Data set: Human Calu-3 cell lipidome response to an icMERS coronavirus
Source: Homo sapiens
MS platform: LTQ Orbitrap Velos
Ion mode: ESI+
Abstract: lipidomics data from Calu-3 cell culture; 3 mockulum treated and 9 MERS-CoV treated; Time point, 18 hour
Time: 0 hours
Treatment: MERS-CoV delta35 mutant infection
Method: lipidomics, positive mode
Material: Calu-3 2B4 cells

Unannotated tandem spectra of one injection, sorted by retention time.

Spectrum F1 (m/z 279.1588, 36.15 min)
205.0884 <100>
261.1884 <52>
148.9873 <45>
167.0219 <19>
203.9894 <8>
236.8180 <8>
223.1848 <7>
147.0673 <7>
235.1117 <6>
221.0882 <5>
262.0221 <5>
219.9986 <5>
243.2558 <5>
129.0908 <4>
222.2138 <3>
218.8869 <3>
152.9923 <3>
207.1396 <3>
169.0885 <2>
82.0894 <2>
145.0628 <2>
164.8412 <2>

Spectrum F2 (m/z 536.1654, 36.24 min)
281.0509 <100>
299.0615 <67>
415.0369 <56>
149.0449 <45>
147.0659 <19>
344.9754 <15>
341.0182 <13>
223.0651 <8>
93.9150 <7>
225.1002 <6>
181.1809 <5>
93.0065 <4>

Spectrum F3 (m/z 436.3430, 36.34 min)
391.3058 <100>
418.3228 <31>
419.3614 <19>
350.9716 <13>
323.0682 <6>
428.1649 <6>
376.0860 <5>
138.0797 <5>
324.1442 <4>
377.0860 <4>
389.7786 <4>
406.4000 <4>
324.9518 <4>
296.1178 <3>
295.2760 <3>
400.4236 <3>
392.3005 <3>
401.4450 <3>
378.1011 <2>
152.0332 <2>
317.2777 <2>
326.6879 <2>
194.2066 <2>

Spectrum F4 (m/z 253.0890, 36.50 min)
235.1511 <100>
210.9845 <59>
193.0299 <35>
195.0529 <26>
217.1976 <25>
128.8977 <15>
207.1514 <13>
236.1425 <9>
151.1663 <7>
133.0116 <6>
171.1260 <6>
169.0357 <5>
137.1065 <5>
175.0515 <5>
123.0780 <5>
139.1673 <4>
212.0770 <4>
173.0542 <4>
135.0429 <4>
109.0614 <4>
179.2183 <4>
189.1321 <4>
165.0587 <3>
155.0934 <3>
225.2299 <3>
221.1952 <2>
97.0878 <2>

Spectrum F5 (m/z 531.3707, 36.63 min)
513.5020 <100>
495.4472 <28>
471.3656 <27>
473.1805 <25>
446.4385 <23>
457.4067 <20>
488.3775 <17>
452.7135 <17>
431.2963 <14>
522.8531 <12>
449.1624 <11>
401.3346 <9>
496.5740 <8>
468.2616 <8>
229.1896 <8>
343.1116 <8>
417.4042 <8>
249.1852 <8>
375.4046 <7>
487.3579 <7>
447.2660 <7>
473.9208 <7>
248.0898 <7>
514.5609 <6>
371.4108 <6>
195.0346 <6>
278.9121 <5>
333.3622 <5>

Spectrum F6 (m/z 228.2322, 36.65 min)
210.1148 <100>
128.0811 <33>
211.1341 <20>
171.1422 <17>
168.0314 <17>
163.1400 <15>
170.1458 <11>
193.2148 <11>
175.1142 <11>
111.0380 <10>
157.0851 <9>
114.1294 <8>
169.1240 <7>
184.1711 <6>
102.0755 <6>
161.1618 <6>
146.1684 <5>
125.0952 <5>
119.1169 <5>
152.1784 <4>
186.0236 <4>
129.8667 <3>
151.0785 <3>
141.1347 <3>
205.1401 <3>
140.0048 <3>
57.0622 <2>
138.1842 <2>

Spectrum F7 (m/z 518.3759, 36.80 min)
417.2551 <100>
361.1923 <76>
473.3171 <45>
305.1282 <3>

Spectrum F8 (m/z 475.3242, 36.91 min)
363.1989 <100>
419.2616 <96>
362.1959 <69>
418.2579 <24>
475.3244 <24>
361.1930 <12>
307.1364 <4>
306.1328 <4>

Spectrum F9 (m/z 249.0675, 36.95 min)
231.2353 <100>
161.1044 <88>
176.1014 <69>
189.1916 <31>
232.0816 <24>
205.1371 <23>
213.1939 <14>
94.9831 <13>
193.1421 <11>
174.0257 <10>
160.0079 <10>
145.0634 <9>
109.1190 <9>
143.0273 <8>
118.0242 <7>
123.0275 <7>
120.9374 <6>
133.0592 <6>
165.1212 <6>
203.1292 <3>
180.0589 <3>

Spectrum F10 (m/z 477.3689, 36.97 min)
459.4707 <100>
420.4903 <22>
421.4065 <18>
460.4393 <16>
442.4048 <12>
418.9964 <12>
393.1724 <11>
365.3487 <10>
433.3346 <7>
375.4127 <7>
417.6742 <6>
461.5483 <6>
364.2485 <6>
392.4403 <6>
422.3231 <5>
363.4329 <5>
372.3856 <5>
419.6765 <5>
321.1954 <4>
445.4753 <4>
443.6552 <4>
404.4432 <4>
320.3017 <4>
238.9709 <4>
349.1996 <4>
317.3661 <3>
343.2700 <3>
348.0489 <3>

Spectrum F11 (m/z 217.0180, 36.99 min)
199.1347 <100>
173.0646 <77>
154.9953 <65>
157.0490 <60>
111.1182 <18>
158.0799 <14>
175.1703 <14>
147.1215 <9>
171.1558 <9>
161.1339 <7>
115.0612 <7>
150.8372 <4>
181.0023 <3>
127.0086 <3>
176.0659 <3>
130.0450 <2>
189.1240 <2>

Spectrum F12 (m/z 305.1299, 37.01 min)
249.0943 <100>
287.2351 <11>
250.0964 <10>
245.2375 <5>
259.3095 <3>

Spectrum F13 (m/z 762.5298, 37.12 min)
184.0011 <100>
577.5417 <32>
185.0387 <5>
744.5858 <4>
506.1991 <4>
677.3797 <4>
731.9174 <2>
621.3795 <2>
505.0150 <2>

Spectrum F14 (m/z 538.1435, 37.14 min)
520.3929 <100>
397.3990 <28>
521.2791 <22>
505.2129 <3>

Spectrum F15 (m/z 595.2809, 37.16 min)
578.3610 <100>
239.2652 <59>
322.1054 <45>
577.4888 <34>
560.0577 <17>
576.6989 <12>
522.2163 <11>
583.5945 <11>
537.5099 <8>
510.2381 <8>
535.1762 <8>
483.5514 <7>
369.2976 <6>
550.8512 <6>
423.3586 <6>
565.2447 <6>
315.3604 <5>
569.2916 <5>
295.3025 <5>
463.5423 <5>
304.1871 <4>
533.0300 <4>
586.5132 <4>
465.2899 <4>
151.0897 <4>
337.3512 <3>
487.3771 <3>
464.5361 <3>

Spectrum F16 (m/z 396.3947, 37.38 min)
378.3346 <100>
379.2716 <48>
354.8073 <18>
336.1422 <18>
331.3547 <17>
281.3314 <13>
350.3466 <11>
361.2397 <11>
388.1461 <11>
288.1334 <9>
369.4075 <9>
309.2650 <8>
310.9337 <8>
284.3493 <8>
380.1371 <8>
251.1109 <6>
360.2930 <6>
318.2241 <6>
237.0966 <6>
151.1784 <6>
311.9332 <5>
283.2422 <5>
366.9509 <5>
339.2780 <5>
274.2051 <5>
226.8502 <4>
341.3035 <4>
338.3136 <4>

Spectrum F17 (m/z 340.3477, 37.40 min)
323.2982 <100>
305.2653 <45>
322.2631 <7>
284.3464 <4>
303.2492 <3>
185.1253 <3>
241.1567 <3>
256.2478 <3>
304.3182 <3>
255.2017 <2>
227.2204 <2>
200.1412 <2>

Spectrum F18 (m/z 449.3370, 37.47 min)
431.3634 <100>
432.2490 <31>
403.3575 <16>
391.3625 <14>
433.2764 <14>
365.1311 <11>
405.3488 <11>
388.2588 <10>
406.1278 <10>
307.0084 <9>
291.1904 <8>
387.1508 <8>
392.1065 <8>
361.3713 <6>
438.2932 <6>
279.2646 <6>
389.1585 <6>
435.0252 <6>
202.9882 <6>
347.1349 <5>
331.2674 <5>
368.1160 <5>
364.1292 <5>
277.3456 <4>
271.0143 <4>
427.8017 <4>
121.0882 <4>
259.0610 <4>

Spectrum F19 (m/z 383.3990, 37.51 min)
128.9533 <100>
285.3340 <89>
109.1006 <76>
327.0796 <53>
154.8378 <44>
183.1668 <43>
337.0222 <40>
178.2031 <35>
325.4051 <34>
179.9055 <31>

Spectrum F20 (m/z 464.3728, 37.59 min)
419.3493 <100>
447.3707 <23>
446.4170 <7>
404.2509 <3>
382.2864 <2>

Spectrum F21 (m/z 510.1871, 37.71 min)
237.0794 <100>
239.0760 <75>
238.0800 <32>
313.0971 <3>

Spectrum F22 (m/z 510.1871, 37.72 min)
461.1388 <100>
237.0151 <13>
239.0365 <12>
238.0318 <6>
493.4385 <4>
492.4347 <4>
460.2514 <4>
313.1954 <3>

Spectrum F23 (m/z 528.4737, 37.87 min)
511.3979 <100>
510.3824 <71>
520.2086 <52>
470.3412 <35>
485.4302 <32>
443.1104 <26>
469.1709 <26>
353.3568 <20>
193.1101 <15>
387.3475 <12>
376.9055 <12>
502.9084 <11>
443.8764 <11>
512.1846 <11>
483.3755 <11>
496.5835 <11>
311.3438 <11>
201.0866 <10>
157.0387 <9>
468.1431 <9>
367.2766 <9>
206.1862 <9>
155.0461 <8>
441.4055 <8>
383.3074 <7>
499.4466 <7>
390.3134 <7>
187.0238 <6>

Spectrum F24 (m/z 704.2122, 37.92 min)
184.0196 <100>
686.6686 <56>
685.7224 <25>
669.1664 <24>
372.9216 <20>
629.8693 <19>
447.3553 <18>
641.4802 <14>
695.0065 <12>
619.3937 <11>
185.2054 <11>
667.9454 <10>
445.2972 <9>
364.4357 <9>
421.9561 <8>
683.0773 <6>
646.5372 <6>
687.5244 <6>
643.5685 <6>
660.8328 <6>
659.9492 <6>
326.2575 <6>
319.1780 <5>
550.4315 <5>
490.4297 <5>
250.2656 <5>
618.7858 <5>
519.5125 <5>

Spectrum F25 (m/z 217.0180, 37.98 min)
199.2133 <100>
173.0856 <87>
157.1140 <55>
155.1106 <39>
200.1955 <9>
129.0416 <8>
114.9758 <8>
130.0847 <8>
158.1660 <7>
142.9996 <6>
176.1302 <5>
160.0275 <4>
145.1504 <3>
154.1974 <3>
114.0985 <3>
101.0801 <2>

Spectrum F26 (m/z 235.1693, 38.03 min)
217.1982 <100>
235.1671 <97>
193.0194 <75>
179.0576 <70>
129.0359 <19>
177.1697 <16>
189.1089 <14>
174.8560 <13>
137.0966 <13>
121.0817 <12>
161.1763 <11>
105.0773 <9>
194.1218 <8>
191.2413 <8>
218.1375 <7>
150.0748 <5>
180.1202 <4>
125.0807 <4>
163.1908 <4>
151.1175 <4>
199.2430 <3>
138.0949 <2>

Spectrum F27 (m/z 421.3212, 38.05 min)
421.3249 <100>
403.3651 <70>
276.1843 <64>
277.1308 <45>
127.1143 <45>
376.0449 <34>
128.0874 <30>
404.3649 <29>
275.1228 <21>
291.2190 <17>
263.0352 <16>
295.2115 <12>
85.0918 <12>
377.4589 <11>
140.9581 <10>
294.2963 <10>
309.2799 <10>
262.3311 <9>
128.9997 <9>
361.2616 <8>
249.2184 <7>
385.3750 <7>
389.4234 <7>
333.3920 <6>
250.2162 <6>
290.1695 <5>
142.0272 <5>
323.6746 <5>

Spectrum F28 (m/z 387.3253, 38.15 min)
201.0772 <100>
369.3059 <31>
370.3396 <27>
219.2522 <9>
202.1445 <8>
329.3937 <7>
327.2439 <4>
173.1110 <4>
303.0234 <3>
331.3287 <3>
313.1299 <3>
181.1552 <3>
270.0390 <2>
174.0598 <2>
167.1364 <2>
135.0617 <2>
287.2771 <2>

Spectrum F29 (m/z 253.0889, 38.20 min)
235.1466 <100>
211.1143 <49>
193.0778 <34>
195.0630 <23>
217.2611 <21>
207.2661 <15>
168.9952 <10>
236.1103 <10>
129.0124 <9>
225.2877 <8>
138.1673 <7>
189.0515 <5>
58.9738 <5>
109.1134 <3>
180.1929 <3>
123.1577 <3>
111.1291 <2>
135.1510 <2>
197.2165 <2>
179.2271 <2>
165.1920 <2>

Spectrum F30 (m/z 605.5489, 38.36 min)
587.6413 <100>
265.2012 <68>
588.5687 <51>
531.5818 <34>
267.2693 <30>
521.1150 <25>
560.1622 <22>
321.3533 <21>
149.1487 <20>
545.5655 <19>
561.9868 <18>
268.2444 <18>
475.5446 <18>
533.6006 <17>
249.2712 <15>
470.4345 <15>
341.3132 <14>
548.7531 <14>
597.3836 <13>
573.5683 <11>
165.1427 <10>
365.2556 <10>
541.5721 <9>
546.3529 <9>
520.0197 <9>
569.7176 <9>
325.3603 <8>
416.3470 <8>
